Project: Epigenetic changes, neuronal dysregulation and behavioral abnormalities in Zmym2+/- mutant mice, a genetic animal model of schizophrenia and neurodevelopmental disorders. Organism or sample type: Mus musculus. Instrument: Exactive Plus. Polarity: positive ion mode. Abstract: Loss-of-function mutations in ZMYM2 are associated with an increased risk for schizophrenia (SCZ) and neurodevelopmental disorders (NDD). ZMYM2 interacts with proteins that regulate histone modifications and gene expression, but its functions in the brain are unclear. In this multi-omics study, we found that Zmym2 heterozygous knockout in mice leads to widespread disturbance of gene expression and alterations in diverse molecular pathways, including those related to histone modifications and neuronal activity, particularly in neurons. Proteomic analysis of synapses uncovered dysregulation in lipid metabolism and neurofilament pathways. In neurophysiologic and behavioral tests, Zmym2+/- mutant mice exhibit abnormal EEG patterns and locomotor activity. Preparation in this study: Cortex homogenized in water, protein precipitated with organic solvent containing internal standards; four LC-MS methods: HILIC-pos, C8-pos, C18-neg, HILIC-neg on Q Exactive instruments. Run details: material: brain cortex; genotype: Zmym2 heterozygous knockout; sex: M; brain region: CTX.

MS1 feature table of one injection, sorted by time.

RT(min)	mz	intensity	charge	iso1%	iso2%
0.63	284.099	2.5e5	1	10	-
0.64	269.088	4.8e5	1	13	-
0.64	415.157	1.5e5	1	16	-
0.65	422.139	3.7e5	-	-	-
0.65	372.151	3.1e5	1	16	-
0.65	229.154	2.1e5	1	15	-
0.65	437.139	1.5e5	1	19	4
0.65	322.054	2.2e5	-	-	-
0.66	443.082	7.7e5	1	17	8
0.66	327.141	1.6e5	1	14	-
0.66	559.150	6.7e5	1	24	5
0.67	262.164	3.1e5	1	13	-
0.69	306.080	9.2e4	1	15	-
0.69	268.104	4.3e5	1	11	-
0.69	229.032	1.7e5	-	-	-
0.74	411.112	3.2e5	1	17	3
0.74	543.154	9.3e4	1	22	6
0.75	527.158	1.2e5	1	24	7
0.75	291.047	3.7e5	1	10	7
0.77	488.156	1.5e5	1	24	-
0.79	509.148	1.2e5	1	25	-
0.79	446.260	8.1e4	1	23	-
0.79	287.081	8.1e4	-	-	-
0.80	220.118	5.1e5	1	10	-
0.80	242.100	4.5e5	1	9	-
0.80	388.255	2.4e5	1	20	-
0.80	273.037	1.9e5	1	10	10
0.80	305.063	1.3e5	1	11	6
0.80	541.175	9.6e4	1	25	-
0.80	523.164	9.2e4	1	20	-
0.80	300.202	8.8e4	1	12	-
0.80	316.212	7.8e4	1	18	-
0.80	490.286	7.8e4	1	28	-
0.80	264.217	7.1e5	1	14	-
0.80	432.281	5.3e5	1	20	4
0.80	252.108	4.3e5	1	9	-
0.80	260.222	3.1e5	1	15	-
0.80	470.146	2.9e5	1	24	-
0.80	239.149	1.6e5	1	11	-
0.80	344.228	1.5e5	1	16	-
0.80	262.201	1.5e5	-	-	-
0.80	491.138	1.4e5	1	23	-
0.80	298.097	9.4e4	1	13	-
0.80	228.196	8.4e4	1	15	-
0.81	292.248	8.6e4	-	-	-
0.82	476.307	3.9e5	1	22	-
0.83	257.099	1.1e5	1	12	-
0.87	520.333	1.7e5	1	24	6
2.46	246.206	3.5e5	-	-	-
2.46	264.217	1.1e5	-	-	-
2.46	279.236	1.0e5	-	-	-
2.49	278.232	6.4e5	-	-	-
2.63	292.248	3.4e5	1	18	-
2.67	476.307	7.5e4	-	-	-
2.69	251.037	8.6e4	1	8	-
2.73	379.249	8.3e4	2	40	-
2.73	520.333	8.4e4	-	-	-
2.74	271.115	1.4e5	1	13	-
2.75	260.222	1.5e5	-	-	-
2.80	564.359	7.4e4	1	31	-
2.81	401.262	1.1e5	2	41	-
2.81	226.141	7.6e4	-	-	-
2.86	423.275	1.2e5	2	42	-
2.89	251.037	1.4e5	1	10	-
2.89	273.019	2.4e5	-	-	-
2.90	285.131	1.2e5	1	16	-
2.91	445.288	1.3e5	2	42	-
2.95	467.301	1.4e5	2	48	-
2.97	329.157	1.3e5	-	-	-
2.99	424.052	2.6e5	1	19	8
2.99	489.315	1.3e5	2	50	-
3.00	286.238	1.5e5	1	18	-
3.01	306.264	7.4e5	1	17	-
3.01	274.237	3.0e5	1	17	-
3.03	511.328	1.1e5	2	66	-
3.03	246.160	1.2e5	1	13	-
3.05	269.136	9.1e4	-	-	-
3.05	318.264	1.2e5	1	20	-
3.05	533.341	1.1e5	2	50	-
3.06	580.040	1.6e5	-	-	-
3.06	468.244	1.2e5	1	24	-
3.06	423.275	7.5e4	-	-	-
3.07	317.120	3.1e5	1	13	-
3.07	555.353	8.8e4	-	-	-
3.09	577.367	7.6e4	1	22	-
3.13	308.170	8.5e4	-	-	-
3.13	599.380	8.2e4	2	53	-
3.13	291.144	7.5e4	1	17	-
3.13	233.078	1.0e5	1	16	-
3.14	489.314	7.2e4	2	52	-
3.14	240.207	8.8e4	1	17	-
3.16	298.199	1.4e5	1	16	-
3.17	244.191	1.9e5	1	17	-
3.17	241.203	1.2e5	-	-	-
3.18	288.253	4.3e5	1	16	-
3.22	227.126	1.1e5	1	15	-
3.22	302.196	7.2e4	-	-	-
3.23	334.186	1.6e5	-	-	-
3.23	304.248	9.2e4	1	18	-
3.23	399.199	9.9e4	-	-	-
3.23	276.253	9.4e4	1	14	-
3.24	327.141	6.4e5	1	16	-
3.24	339.141	1.0e5	-	-	-
3.24	413.178	9.7e4	-	-	-
3.24	327.178	8.9e4	1	17	-
3.24	258.242	8.0e4	-	-	-
3.24	244.227	7.3e4	1	21	-
3.25	309.227	1.7e5	1	18	-
3.25	295.152	1.0e5	-	-	-
3.25	367.173	9.4e4	-	-	-
3.25	323.146	7.8e4	-	-	-
3.28	332.279	1.1e5	1	19	-
3.29	396.223	7.8e4	-	-	-
3.30	401.178	2.9e5	-	-	-
3.30	222.146	7.8e4	-	-	-
3.30	318.264	5.7e5	1	17	-
3.30	254.172	2.4e5	-	-	-
3.30	487.049	1.1e5	1	26	-
3.30	482.094	1.0e5	-	-	-
3.30	253.143	9.0e4	1	15	-
3.31	299.147	9.4e4	-	-	-
3.32	415.194	1.5e5	1	19	-
3.33	341.157	1.6e5	-	-	-
3.33	322.186	1.1e5	-	-	-
3.33	410.238	1.0e5	-	-	-
3.33	268.019	9.7e4	1	16	-
3.33	376.233	7.9e4	-	-	-
3.34	336.202	2.4e5	-	-	-
3.34	369.188	1.5e5	1	21	-
3.34	381.188	7.8e4	-	-	-
3.34	254.222	2.8e5	-	-	-
3.34	291.243	8.2e4	-	-	-
3.35	475.215	1.6e5	1	22	-
3.35	343.173	9.9e4	-	-	-
3.36	236.167	7.9e4	-	-	-
3.36	489.231	7.5e4	-	-	-
3.36	297.168	7.7e4	-	-	-
3.37	311.146	1.9e5	1	17	-
3.37	466.228	1.1e5	1	27	-
3.38	237.148	1.6e5	1	19	-
3.38	684.344	1.1e5	1	36	-
3.38	351.178	7.3e4	-	-	-
3.39	313.162	1.3e5	-	-	-
3.39	302.269	4.9e5	1	18	-
3.39	377.181	3.2e5	1	18	-
3.39	318.191	1.7e5	1	14	-
3.40	249.196	1.5e5	-	-	-
3.40	397.183	7.2e4	-	-	-
3.41	504.040	1.2e5	1	18	40
3.41	392.228	1.1e5	-	-	-
3.41	383.204	8.4e4	-	-	-
3.41	325.162	1.1e5	-	-	-
3.41	258.206	7.7e4	-	-	-
3.42	459.220	1.3e5	1	22	-
3.42	508.311	8.0e4	1	28	-
3.43	290.269	1.0e5	-	-	-
3.44	225.110	1.9e5	1	12	-
3.45	385.183	2.1e5	-	-	-
3.45	399.178	2.0e5	1	19	-
3.45	365.045	1.0e5	1	19	-
3.47	290.985	1.2e5	-	-	-
3.47	380.228	7.4e4	-	-	-
3.47	236.081	7.6e4	-	-	-
3.48	337.199	8.4e4	-	-	-
3.48	223.131	7.8e4	-	-	-
3.49	268.188	4.0e5	1	15	-
3.49	261.110	3.0e5	-	-	-
3.49	656.072	1.1e5	1	38	15
3.50	236.162	1.4e5	1	14	-
3.50	552.265	1.7e5	1	29	-
3.50	367.269	7.9e4	-	-	-
3.51	500.083	2.5e5	1	30	-
3.51	505.039	1.8e5	1	28	-
3.51	384.295	1.5e5	-	-	-
3.51	239.127	9.6e4	-	-	-
3.52	366.107	1.0e5	-	-	-
3.52	251.128	7.5e5	1	15	-
3.52	223.169	1.2e5	1	17	-
3.53	273.110	3.9e5	1	14	-
3.53	268.238	3.5e5	1	16	-
3.53	356.279	1.4e5	1	22	-
3.53	238.177	1.2e5	-	-	-
3.53	441.210	1.0e5	1	25	-
3.53	309.168	9.8e4	-	-	-
3.53	463.217	8.8e4	1	21	-
3.53	241.179	7.6e4	-	-	-
3.54	436.254	1.4e5	-	-	-
3.54	283.153	7.4e4	-	-	-
3.54	316.285	2.7e5	1	19	-
3.55	249.149	1.0e5	1	22	-
3.55	235.133	1.7e5	-	-	-
3.56	289.141	9.5e4	-	-	-
3.56	343.209	9.4e4	-	-	-
3.56	227.211	1.2e5	-	-	-
3.57	304.284	1.0e5	1	23	-
3.57	280.188	1.0e5	-	-	-
3.57	347.222	6.2e5	1	20	3
3.57	328.284	1.4e5	1	22	-
3.57	369.203	8.8e4	1	24	-
3.57	276.217	7.9e4	-	-	-
